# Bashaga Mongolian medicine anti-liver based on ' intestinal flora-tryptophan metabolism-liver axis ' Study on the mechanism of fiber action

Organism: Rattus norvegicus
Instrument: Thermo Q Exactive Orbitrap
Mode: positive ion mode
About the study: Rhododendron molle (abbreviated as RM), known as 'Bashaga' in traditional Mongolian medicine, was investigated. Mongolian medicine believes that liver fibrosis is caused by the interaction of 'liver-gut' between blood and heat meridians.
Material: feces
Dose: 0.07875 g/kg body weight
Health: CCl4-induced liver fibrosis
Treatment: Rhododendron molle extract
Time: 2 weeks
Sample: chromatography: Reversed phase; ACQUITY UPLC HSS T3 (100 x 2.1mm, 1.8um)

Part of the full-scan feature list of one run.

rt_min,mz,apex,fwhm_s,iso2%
5.51,237.185,7.1e5,11,-
5.51,217.159,6.2e5,23,-
5.51,329.158,5.9e5,9,-
5.51,518.279,4.4e5,13,-
5.51,412.233,4.1e5,25,-
5.51,481.293,3.9e5,17,-
5.51,448.314,3.8e5,13,-
5.51,100.510,3.6e5,73,-
5.51,447.272,2.6e5,15,-
5.55,459.283,2.1e6,9,18
5.55,223.133,1.6e6,9,-
5.55,427.320,1.4e6,23,-
5.55,437.302,1.3e6,13,-
5.55,473.289,9.3e5,17,-
5.55,529.350,7.2e5,25,-
5.55,393.308,6.8e5,9,-
5.55,194.975,4.8e5,23,-
5.55,493.314,4.2e5,21,-
5.55,467.278,2.3e5,17,-
5.55,532.369,2.3e5,39,-
5.58,514.322,1.4e6,15,-
5.58,301.293,1.3e6,13,-
5.58,258.279,1.3e6,6,-
5.58,484.363,1.1e6,13,-
5.58,517.350,7.3e5,21,-
5.58,403.247,5.9e5,17,-
5.58,432.319,4.6e5,13,-
5.58,579.350,3.6e5,17,-
5.58,362.326,3.5e5,13,-
5.58,584.327,3.4e5,15,-
5.58,463.266,2.7e5,13,-
5.58,185.023,2.5e5,23,-
5.62,105.070,2.6e6,6,-
5.62,125.986,2.3e6,101,-
5.62,443.240,2.2e6,8,-
5.62,332.315,2.0e6,13,-
5.62,107.086,1.9e6,8,-
5.62,357.458,1.4e6,13,-
5.62,327.268,1.4e6,15,-
5.62,109.101,1.1e6,8,-
5.62,394.262,1.0e6,10,-
5.62,243.174,8.3e5,17,-
5.62,505.295,8.1e5,28,-
5.62,263.200,7.8e5,21,-
5.62,287.200,7.6e5,19,-
5.62,519.277,6.4e5,13,-
5.62,273.185,6.4e5,10,-
5.62,519.366,6.1e5,17,-
5.62,525.319,3.9e5,21,-
5.65,447.218,2.6e6,8,72
5.65,185.133,2.6e6,8,-
5.65,193.122,2.5e6,8,-
5.65,249.185,2.4e6,10,-
5.65,616.405,2.4e6,10,-
5.65,599.415,2.4e6,10,-
5.65,187.148,2.3e6,10,-
5.65,145.101,2.2e6,8,-
5.65,217.195,2.1e6,8,-
5.65,209.154,2.1e6,8,-
5.65,167.107,2.0e6,10,-
5.65,501.319,1.9e6,17,-
5.65,490.247,1.8e6,8,-
5.65,472.274,1.8e6,10,-
5.65,173.133,1.7e6,10,-
5.65,131.086,1.7e6,10,-
5.65,619.410,1.7e6,6,-
5.65,169.122,1.6e6,10,-
5.65,487.304,1.6e6,19,-
5.65,291.231,1.6e6,10,-
5.65,499.302,1.6e6,8,-
5.65,163.112,1.6e6,10,-
5.65,229.159,1.5e6,17,-
5.65,326.305,1.5e6,6,-
5.65,211.148,1.5e6,8,-
5.65,417.336,1.4e6,10,-
5.65,488.246,1.4e6,10,-
5.65,787.517,1.4e6,8,-
5.65,177.127,1.4e6,8,-
5.65,628.932,1.4e6,8,-
5.65,241.195,1.3e6,8,-
5.65,398.306,1.2e6,8,-
5.65,315.232,1.2e6,8,-
5.65,454.262,1.2e6,8,-
5.65,273.221,1.2e6,10,-
5.65,151.112,1.1e6,13,-
5.65,257.190,1.1e6,10,-
5.65,805.527,1.1e6,10,-
5.65,437.338,1.1e6,10,-
5.65,149.096,1.1e6,17,-
5.65,464.358,1.0e6,10,-
5.65,394.764,1.0e6,12,-
5.65,429.240,1.0e6,8,-
5.65,143.086,9.7e5,8,-
5.65,123.117,9.7e5,10,-
5.65,469.331,9.5e5,17,-
5.65,485.289,9.4e5,13,-
5.65,151.035,9.2e5,25,-
5.65,115.055,8.0e5,17,-
5.65,535.324,7.9e5,8,-
5.65,191.143,7.6e5,13,-
